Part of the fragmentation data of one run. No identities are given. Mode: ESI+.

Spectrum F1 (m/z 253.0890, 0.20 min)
[195.0268,1000]
[116.9625,685]
[59.0599,376]
[134.9717,60]

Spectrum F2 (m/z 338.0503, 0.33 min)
[179.0326,1000]
[177.0364,939]
[71.0352,310]
[88.0604,226]
[285.0298,133]
[232.0320,98]
[90.0558,62]
[230.0421,61]
[73.0326,52]

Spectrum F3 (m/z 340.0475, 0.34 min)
[179.0404,1000]
[181.0362,343]
[177.0431,320]
[71.0389,149]
[287.0448,116]
[88.0638,112]
[73.0351,70]
[232.0417,63]
[234.0392,53]
[90.0623,50]
[285.0454,32]

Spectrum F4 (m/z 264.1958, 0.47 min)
[264.1946,1000]
[246.1843,604]
[121.0657,268]
[147.0795,236]
[215.1400,213]
[159.0799,89]
[162.9829,79]
[181.9752,78]
[173.0934,74]
[102.9691,56]
[135.0776,51]
[155.1069,43]
[132.0614,42]
[229.1412,38]
[158.0717,38]
[144.0561,36]
[102.0093,30]
[163.0200,29]

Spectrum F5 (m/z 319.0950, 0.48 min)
[319.0939,1000]
[138.9381,473]
[136.9401,213]
[220.9428,171]
[236.9148,125]
[274.9060,114]
[218.9417,85]
[94.9297,68]
[176.8771,51]
[160.9100,25]
[122.9249,23]
[198.9553,17]
[192.9085,17]
[176.9302,16]
[234.9183,15]

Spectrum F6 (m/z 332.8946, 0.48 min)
[136.9398,1000]
[234.9177,688]
[272.9427,63]

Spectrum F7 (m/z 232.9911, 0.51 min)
[232.9945,1000]
[215.1129,28]
[69.0466,23]
[187.1097,13]
[133.0989,11]

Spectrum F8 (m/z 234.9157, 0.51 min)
[136.9401,1000]
[234.9197,163]
[179.1025,80]
[57.0728,33]

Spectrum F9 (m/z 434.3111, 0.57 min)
[434.3136,1000]
[417.2191,192]
[59.0624,140]
[119.0855,57]
[135.0801,28]
[120.0893,27]
[376.2558,18]
[136.0841,17]
[416.2133,14]
[121.0939,13]
[283.1478,12]
[137.0847,11]
[399.2158,7]

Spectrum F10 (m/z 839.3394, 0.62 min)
[453.1653,1000]
[425.1346,273]
[839.3356,102]

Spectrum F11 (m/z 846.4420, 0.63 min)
[415.2102,1000]
[432.2374,429]
[846.4396,170]
[119.0854,115]
[281.1378,70]
[135.0798,33]

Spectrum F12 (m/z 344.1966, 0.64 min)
[327.0760,1000]
[344.1967,572]
[286.1490,524]
[59.0628,509]
[85.0290,323]
[327.0192,218]
[201.0534,188]
[251.0443,139]
[98.9861,90]
[135.0472,82]
[215.0282,59]
[152.0649,58]
[285.2100,57]
[60.0842,52]
[233.0411,51]
[327.2093,37]
[115.0650,36]
[309.2112,36]

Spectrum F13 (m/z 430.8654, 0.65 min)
[237.0818,1000]
[297.1318,667]
[133.0643,618]
[195.0418,500]
[414.1870,236]
[396.1911,231]
[116.9682,188]
[195.0296,182]
[152.9880,143]
[119.0895,95]
[57.0734,88]
[371.0115,56]
[119.0828,47]
[151.0747,36]

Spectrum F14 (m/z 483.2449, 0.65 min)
[69.0473,1000]
[415.2136,486]
[465.3476,379]
[283.1743,254]
[465.3611,217]
[429.3304,208]
[412.3286,204]
[448.3230,159]
[448.3589,159]
[447.3613,159]
[422.9922,155]
[119.0867,151]
[135.0806,146]
[187.1447,137]
[289.7692,128]
[415.1986,102]
[135.0889,88]
[295.1283,86]

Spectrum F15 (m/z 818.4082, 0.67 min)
[415.2137,1000]
[432.2384,475]
[387.1810,307]
[119.0868,123]
[404.2050,78]
[267.1261,58]
[404.2285,36]

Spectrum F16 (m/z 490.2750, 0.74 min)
[415.2129,1000]
[490.2697,776]
[76.0782,771]
[119.0852,695]
[430.0032,671]
[455.3286,530]
[431.3128,470]
[473.3018,423]
[135.0832,351]
[473.2680,282]
[455.3131,207]
[133.0643,187]
[431.1809,134]
[59.0651,124]

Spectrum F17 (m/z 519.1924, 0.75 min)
[437.1954,1000]
[459.1750,141]
[519.1967,122]

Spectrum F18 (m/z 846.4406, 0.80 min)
[415.2117,1000]
[432.2375,269]
[846.4375,109]
[119.0863,100]
[281.1384,55]
[135.0805,30]

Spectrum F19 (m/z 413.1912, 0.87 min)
[293.0063,1000]
[232.9840,858]
[133.0643,448]
[353.0264,272]
[413.1871,250]
[279.1169,223]
[311.0086,122]
[279.1331,114]
[148.8900,110]
[250.9887,98]
[279.1522,96]
[263.1305,87]
[311.0422,81]
[349.3177,72]
[129.0571,61]
[146.8728,56]
[353.0579,51]
[83.0568,49]

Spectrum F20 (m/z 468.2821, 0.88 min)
[100.1135,1000]
[433.3381,932]
[415.3282,470]
[387.3359,450]
[451.3465,400]
[451.3684,386]
[415.3033,247]
[283.1737,241]
[451.3250,207]
[414.3563,205]
[239.1501,161]
[184.0742,160]
[389.3345,159]
[83.0875,150]
[432.3502,147]
[410.0827,136]
[133.0885,136]
[274.2726,134]

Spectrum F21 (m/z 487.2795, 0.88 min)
[487.2850,1000]
[59.0639,132]
[427.2253,44]
[73.0778,30]
[427.0095,28]
[470.3409,18]
[469.3383,18]
[452.4385,18]
[436.0047,17]
[427.0337,17]
[232.9854,17]
[390.9876,16]
[218.2047,16]
[427.1256,11]
[427.2014,11]
[219.1412,8]
[148.8941,7]

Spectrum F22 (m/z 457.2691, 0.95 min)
[59.0628,1000]
[396.9960,531]
[422.3297,525]
[314.9820,492]
[440.3455,485]
[404.3257,316]
[337.1948,263]
[386.3108,242]
[161.1323,232]
[439.3731,229]
[376.3313,225]
[440.2561,156]
[180.9844,129]
[119.0798,127]
[198.9893,116]
[397.1308,109]
[381.2578,107]
[159.1205,103]

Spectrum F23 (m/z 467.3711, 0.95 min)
[431.3476,1000]
[449.3570,747]
[413.3464,626]
[403.3521,282]
[449.3804,194]
[201.1666,139]
[432.3577,100]
[404.3342,98]
[389.3324,96]
[403.3174,74]
[389.3483,72]
[169.1258,64]
[273.2663,61]
[237.1801,56]
[403.3699,49]
[385.3444,48]
[137.1371,43]
[135.1216,43]

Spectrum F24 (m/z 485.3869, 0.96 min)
[432.3567,1000]
[468.3792,766]
[450.3653,738]
[414.3466,565]
[404.3673,453]
[390.3479,217]
[431.3515,120]
[388.3590,86]
[467.3843,84]
[450.4128,71]
[396.3339,62]
[467.3752,53]
[175.1507,50]
[291.2311,49]
[403.3616,49]
[315.2304,48]
[372.3380,45]
[284.2556,45]

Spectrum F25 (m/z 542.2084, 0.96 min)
[525.1809,1000]
[469.1169,907]
[184.0740,195]
[413.0579,169]
[542.2122,160]
[337.0197,48]
[524.3145,44]

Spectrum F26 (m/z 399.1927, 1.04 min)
[338.9622,1000]
[343.1298,839]
[119.0853,543]
[256.9655,392]
[356.9722,281]
[287.0762,204]
[227.0455,131]
[299.1595,125]
[175.0124,102]
[135.0829,84]
[117.0752,83]
[265.1404,78]
[381.3114,75]
[59.0620,74]
[235.1499,74]
[199.0685,67]
[279.1281,64]
[91.0523,55]

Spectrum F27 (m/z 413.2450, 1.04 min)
[293.0049,1000]
[232.9820,695]
[250.9971,274]
[353.0178,224]
[311.0176,222]
[148.8896,178]
[133.0649,156]
[157.0909,83]
[146.8706,80]
[279.1181,73]
[353.0466,69]
[353.0660,55]
[100.1121,55]
[378.2963,43]
[353.0313,42]
[59.0595,40]
[294.0027,38]
[279.1340,37]

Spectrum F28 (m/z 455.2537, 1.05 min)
[455.2514,1000]
[59.0631,534]
[263.1449,20]

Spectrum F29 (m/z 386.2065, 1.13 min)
[313.1196,1000]
[215.1413,348]
[386.2067,320]
[369.1788,300]
[159.0798,124]
[369.1336,102]
[266.1538,82]
[88.0772,73]
[265.1486,65]
[333.2613,58]
[187.1307,58]
[57.0730,56]
[351.2771,45]
[281.1763,45]
[257.0621,43]
[283.1621,40]
[100.1143,37]
[187.1026,36]

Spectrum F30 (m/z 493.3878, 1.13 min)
[493.3866,1000]
[195.0346,525]
[476.2969,354]
[420.2401,144]
[251.0439,134]
[59.0692,98]
[439.3522,89]
[217.0138,83]
[364.1753,81]
[307.1159,74]
[475.3940,61]
[419.2368,58]
[317.2415,50]
[308.1054,50]
[239.0014,44]
[97.0755,42]
[476.3469,31]
[100.1143,28]

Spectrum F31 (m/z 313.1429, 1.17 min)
[149.0243,1000]
[91.0539,871]
[205.0857,162]
[121.0322,77]
[119.0922,57]
[99.0951,52]
[184.1062,47]
[65.0392,42]

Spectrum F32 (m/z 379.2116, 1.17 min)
[214.9529,1000]
[149.0238,726]
[256.9622,563]
[232.9700,335]
[258.9743,330]
[100.1099,264]
[280.0982,245]
[299.0102,203]
[172.9467,173]
[258.9539,141]
[232.9861,134]
[154.9287,109]
[101.1161,88]
[95.0889,86]
[318.9771,52]
[256.9999,47]

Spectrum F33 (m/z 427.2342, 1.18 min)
[427.2353,1000]
[59.0636,418]
[324.3431,123]
[232.9899,104]
[307.0832,80]
[410.3902,69]
[409.3109,69]
[100.1114,57]
[133.0646,52]
[344.9759,42]
[103.0436,35]
[101.1158,34]
[323.0304,20]

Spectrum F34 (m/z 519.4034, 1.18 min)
[184.0732,1000]
[501.3145,443]
[185.0782,375]
[459.1615,354]
[502.3384,296]
[501.4065,259]
[483.3726,254]
[398.9681,231]
[519.4055,188]
[501.3846,129]
[104.1059,109]
[271.1829,109]
[439.3819,104]
[437.1984,104]
[359.3069,94]
[119.0826,72]
[459.3127,71]
[195.0305,69]

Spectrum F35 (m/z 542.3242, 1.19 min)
[542.3206,1000]
[525.1771,625]
[483.2496,185]
[184.0739,91]
[146.9813,72]
[337.2745,51]
[524.3210,34]
[337.0266,30]
[104.1072,26]
[507.3915,21]
[469.1124,19]

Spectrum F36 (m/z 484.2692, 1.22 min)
[467.3712,1000]
[431.3498,772]
[449.3622,690]
[403.3521,437]
[484.2685,396]
[397.1954,374]
[263.1302,335]
[88.0764,299]
[421.3701,292]
[413.3320,264]
[389.3473,133]
[449.3846,112]
[279.2280,88]
[315.2618,76]
[289.2211,65]
[133.0874,52]
[397.2269,47]
[333.2832,43]

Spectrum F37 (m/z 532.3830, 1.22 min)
[532.3802,1000]
[515.3558,290]
[403.2291,69]
[277.2168,60]
[233.1943,38]
[133.0858,34]
[165.0905,20]
[89.0596,17]
[209.1172,15]
[471.3321,14]
[315.1740,14]
[147.0769,14]
[121.0647,14]
[177.1128,13]
[321.2465,13]
[514.3705,13]
[104.1069,10]
[262.1860,9]

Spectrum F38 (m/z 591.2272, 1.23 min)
[195.0358,1000]
[591.2288,191]
[116.9683,92]
[532.2459,85]
[397.2990,64]
[531.2247,48]
[531.3176,44]
[533.3392,40]

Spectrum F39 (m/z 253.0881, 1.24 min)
[195.0362,1000]
[116.9683,598]
[59.0627,379]
[253.0903,117]
[134.9782,55]

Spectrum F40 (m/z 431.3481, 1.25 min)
[431.3495,1000]
[59.0627,708]
[195.0351,188]
[237.0835,145]
[414.3115,116]
[414.2899,68]
[413.3403,52]
[116.9674,46]
[387.2633,22]

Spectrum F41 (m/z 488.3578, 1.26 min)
[488.3567,1000]
[471.3325,596]
[359.2039,206]
[277.2189,118]
[165.0927,55]
[133.0849,48]
[121.0646,48]
[209.1165,34]
[233.1955,29]
[177.1079,28]
[435.3830,27]
[417.3709,24]
[321.2422,22]
[425.3570,22]

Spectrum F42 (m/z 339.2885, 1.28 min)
[339.2868,1000]
[158.9977,798]
[256.9671,633]
[219.0167,620]
[98.9782,536]
[219.0268,198]
[227.1720,148]
[281.0980,132]
[279.0486,132]
[159.0364,124]
[222.8922,118]
[196.9163,111]
[195.0334,110]
[278.9625,99]
[249.8107,93]
[96.9525,78]
[274.9749,65]
[248.9850,62]

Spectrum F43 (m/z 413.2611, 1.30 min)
[293.0050,1000]
[232.9819,773]
[353.0242,226]
[250.9879,207]
[148.8883,186]
[277.2128,137]
[311.0144,133]
[367.2826,79]
[294.0171,71]
[146.8748,70]
[101.1137,55]
[59.0671,48]
[378.3045,40]
[133.1005,40]
[101.1265,35]
[233.9861,32]

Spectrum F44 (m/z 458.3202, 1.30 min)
[458.3161,1000]
[441.3590,648]
[423.3466,594]
[405.3295,586]
[449.8104,527]
[387.3194,455]
[377.3515,232]
[377.3343,224]
[263.2418,172]
[165.0869,158]
[245.2312,157]
[265.1588,145]
[405.3558,135]
[121.0651,111]
[247.2033,105]
[235.2059,103]
[197.1550,94]
[369.3070,86]

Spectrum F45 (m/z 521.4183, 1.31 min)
[184.0731,1000]
[503.3306,339]
[185.0755,264]
[104.1077,145]
[124.9992,63]
[105.1105,43]
[86.0976,39]

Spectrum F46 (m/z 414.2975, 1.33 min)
[397.2025,1000]
[414.3008,313]
[263.1291,277]
[119.0869,149]
[207.1020,89]
[135.0793,75]
[133.0655,67]
[321.2553,56]
[199.1089,47]
[232.9795,44]

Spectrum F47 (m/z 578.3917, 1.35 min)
[520.3401,1000]
[184.0733,148]
[578.3873,114]
[502.3284,58]

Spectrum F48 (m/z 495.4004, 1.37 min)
[184.0740,1000]
[477.3112,518]
[104.1079,303]
[185.0756,239]
[374.9922,141]
[495.4007,139]
[477.3578,136]
[441.3660,120]
[59.0627,84]
[392.9977,82]
[477.3826,68]
[125.0012,68]
[450.2253,66]
[435.0441,65]
[86.1004,58]
[105.1117,48]
[459.3885,45]
[195.0349,44]

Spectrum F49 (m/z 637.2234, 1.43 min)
[637.2184,1000]
[620.4348,180]
[59.0632,127]
[577.3705,76]
[619.4344,62]
[520.3419,55]
[292.2353,26]
[559.3574,26]
[443.3153,24]
[539.8081,22]
[517.2514,20]
[584.2483,20]
[133.0859,19]
[540.3229,15]
[177.1107,13]
[337.2640,12]
[293.2427,11]
[291.2330,11]

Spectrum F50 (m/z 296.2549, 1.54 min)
[149.0233,1000]
[116.9674,477]
[195.0367,428]
[238.1037,306]
[240.0827,257]
[196.0421,195]
[279.2277,189]
[184.0211,141]
[166.0141,110]
[88.0755,106]
[57.0718,100]
[238.0831,85]
[222.0791,84]
[197.0425,80]
[184.0329,77]
[279.1239,63]
[59.0529,58]
[159.1196,48]

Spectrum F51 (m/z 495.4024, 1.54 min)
[217.0155,1000]
[267.1657,564]
[184.0764,486]
[459.3783,398]
[477.3819,348]
[435.1487,221]
[317.1783,189]
[301.2061,184]
[477.4084,174]
[431.3900,165]
[59.0647,163]
[301.2686,138]
[329.2407,96]
[195.0358,74]
[441.3636,56]
[417.3798,54]
[327.2910,48]
[57.0724,40]

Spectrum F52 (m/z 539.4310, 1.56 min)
[521.4182,1000]
[539.4308,593]
[504.4086,432]
[503.4120,381]
[522.4268,358]
[391.3553,255]
[468.3918,148]
[391.1469,137]
[479.1524,103]
[467.3924,92]
[279.2265,87]
[405.3736,84]
[486.3805,82]
[486.4130,67]
[223.1700,66]
[457.3999,66]
[379.2818,62]
[485.4114,59]

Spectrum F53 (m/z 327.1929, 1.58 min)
[119.0858,1000]
[267.1613,240]
[235.1540,112]
[327.1927,65]
[251.0457,64]
[207.1038,64]
[220.1264,48]
[103.0401,44]
[117.0697,37]
[215.0205,35]
[147.0836,33]
[133.0625,31]

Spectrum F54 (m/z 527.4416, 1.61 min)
[527.4401,1000]
[59.0624,265]
[328.2017,89]
[386.2851,81]
[333.1931,70]
[327.1948,47]
[502.3219,35]
[491.3160,34]
[333.3168,19]
[327.1871,19]
[89.0586,15]
[133.0838,12]

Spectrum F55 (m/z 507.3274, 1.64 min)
[507.3261,1000]
[496.3364,117]
[459.2439,50]
[184.0744,38]
[478.3284,28]
[505.7217,25]
[104.1078,16]
[195.0387,15]
[313.2682,12]
[497.3383,10]
[459.2705,7]
[381.1997,6]
[86.1021,6]
[243.1244,5]

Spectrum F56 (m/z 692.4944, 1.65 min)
[498.3437,1000]
[692.4907,979]
[497.3438,365]
[518.3214,140]
[675.4744,128]
[184.0745,101]
[496.3477,97]
[632.2525,84]
[480.3312,78]
[496.3284,69]
[535.3280,42]
[305.2489,39]
[185.0771,38]
[589.1812,33]
[587.4252,33]

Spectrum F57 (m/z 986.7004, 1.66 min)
[518.3187,1000]
[986.6859,333]
[763.4754,105]
[459.2420,65]
[496.3349,62]
[762.9835,36]

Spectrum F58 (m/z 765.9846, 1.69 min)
[518.3179,1000]
[459.2476,488]
[104.1057,80]
[460.2515,44]

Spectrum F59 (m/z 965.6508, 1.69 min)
[518.3218,1000]
[519.3237,816]
[496.3413,80]
[459.2563,56]
[497.3417,49]
[460.2489,38]

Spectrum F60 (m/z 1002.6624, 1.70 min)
[1002.6528,1000]
[991.6704,377]
[518.3137,198]
[496.3406,178]
[534.2886,88]
[754.9727,52]
[999.4122,45]
[910.5432,43]
[478.3226,42]
[534.3116,34]
[991.7336,32]
[510.3678,25]
[568.3344,19]
[459.2519,19]
[459.2353,17]
[104.1033,15]
[496.3820,14]

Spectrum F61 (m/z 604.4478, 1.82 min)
[604.4402,1000]
[587.4188,248]
[546.3552,121]
[544.3412,60]
[305.2513,48]
[485.2607,37]
[447.2563,37]
[104.1079,37]
[133.0885,25]
[177.1120,23]
[261.2230,22]
[507.4434,20]
[552.3217,17]
[488.3253,17]
[504.3446,17]
[184.0763,15]
[89.0613,14]
[165.0891,13]

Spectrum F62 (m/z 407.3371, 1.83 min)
[407.3425,1000]
[347.1864,664]
[239.1460,383]
[195.0339,260]
[390.1229,245]
[240.0864,240]
[133.0923,214]
[298.0877,214]
[89.0619,203]
[224.0669,185]
[223.0630,139]
[155.0074,116]
[347.2120,115]
[226.0763,93]
[89.0711,88]
[150.0505,38]
[116.9699,33]

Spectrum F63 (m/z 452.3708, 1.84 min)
[389.3425,1000]
[417.3303,638]
[399.3249,416]
[239.1473,382]
[435.3539,346]
[279.2324,278]
[133.0871,146]
[177.1262,124]
[89.0613,114]
[417.3536,102]
[100.1140,93]
[279.2157,78]
[371.3417,72]
[173.1313,61]
[67.0600,61]
[147.1165,45]
[435.3270,39]
[375.3164,36]

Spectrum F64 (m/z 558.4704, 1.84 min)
[281.2468,1000]
[317.2695,698]
[541.4423,489]
[523.4328,423]
[558.4645,369]
[299.2550,331]
[207.1750,238]
[263.2371,216]
[189.1600,144]
[245.2274,134]
[505.4214,129]
[225.1888,123]
[195.0339,101]
[487.4107,59]
[469.4030,47]
[155.1447,44]
[161.1313,42]
[133.0995,42]

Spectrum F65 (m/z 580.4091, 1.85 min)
[522.3542,1000]
[184.0719,168]
[580.4097,146]
[504.3448,73]
[104.1080,30]

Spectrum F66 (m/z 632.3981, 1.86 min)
[632.4017,1000]
[533.2856,101]
[533.3351,84]
[119.0838,51]
[309.1364,46]
[438.1968,45]
[413.1909,39]
[100.1102,38]
[184.0763,35]
[59.0641,28]
[533.3558,27]
[399.2181,24]
[195.0472,23]
[237.1638,22]
[615.4914,18]
[572.2610,17]
[235.1372,15]
[104.1069,12]

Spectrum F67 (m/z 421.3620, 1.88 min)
[421.3581,1000]
[59.0626,469]
[281.1572,466]
[320.1990,428]
[404.3536,217]
[338.9736,156]
[386.3270,121]
[356.9788,117]
[356.0861,116]
[403.3192,93]
[403.3625,93]
[294.2833,79]
[262.9868,75]
[256.9997,74]
[198.9643,65]
[195.0343,65]
[368.3256,59]
[162.9471,59]

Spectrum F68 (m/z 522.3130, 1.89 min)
[184.0736,1000]
[504.3448,429]
[104.1079,227]
[339.2864,70]
[125.0004,64]
[86.0975,48]
[520.6849,43]
[258.1102,32]

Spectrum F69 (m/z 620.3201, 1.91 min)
[620.3226,1000]
[560.2970,118]
[504.2781,62]
[560.1899,60]
[457.1966,42]
[445.2095,41]
[184.0735,40]
[321.2107,30]
[104.1079,29]
[560.3821,27]
[501.2504,23]
[426.3644,20]
[195.0364,17]
[100.1138,16]
[501.2186,15]
[585.3293,14]
[426.3391,14]
[319.1896,14]

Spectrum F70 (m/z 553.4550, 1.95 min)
[553.4555,1000]
[59.0630,254]
[518.3973,141]
[493.2922,129]
[536.4156,96]
[493.3334,67]
[500.3760,63]
[535.4229,58]
[536.3860,53]
[511.3128,49]
[359.2418,49]
[535.3909,48]
[492.2660,35]
[510.2762,28]
[235.1576,24]
[331.1358,23]
[195.0329,22]
[319.1867,17]

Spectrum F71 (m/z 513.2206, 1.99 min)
[513.2252,1000]
[232.9844,203]
[496.4069,123]
[495.3562,107]
[478.3982,106]
[319.2017,100]
[184.0705,100]
[195.0345,89]
[185.0752,53]
[186.0759,45]
[148.8887,42]
[337.2196,40]
[319.1782,39]
[146.8754,32]
[460.3828,31]
[250.9951,30]
[337.1950,30]
[453.3020,29]

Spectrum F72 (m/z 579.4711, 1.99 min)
[579.4645,1000]
[355.2161,203]
[385.2937,141]
[59.0630,139]
[325.2106,113]
[519.2479,84]
[519.2251,83]
[299.2834,83]
[519.3450,64]
[480.3596,62]
[337.2018,60]
[521.3528,55]
[480.3324,41]
[217.0205,37]
[543.4181,36]
[239.0009,36]
[459.2227,34]
[577.6081,30]

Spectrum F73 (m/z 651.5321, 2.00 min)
[651.5256,1000]
[59.0630,141]
[457.3324,44]
[457.3108,23]
[591.2305,11]
[591.2787,11]
[184.0729,9]
[533.3508,5]

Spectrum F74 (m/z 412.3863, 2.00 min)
[217.0191,1000]
[218.0234,894]
[59.0631,598]
[412.3849,469]
[232.9853,263]
[100.1108,157]
[293.0077,114]
[149.0169,76]
[352.0323,67]
[395.3029,53]
[377.2989,52]
[359.2971,51]
[150.0299,44]
[146.8746,43]
[83.0894,41]
[100.1225,36]
[87.0436,33]
[148.8887,33]

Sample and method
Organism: Homo sapiens
Material: fasted plasma
Clinical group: bipolar disorder (type I)
Method: positive mode QTOF
Dataset: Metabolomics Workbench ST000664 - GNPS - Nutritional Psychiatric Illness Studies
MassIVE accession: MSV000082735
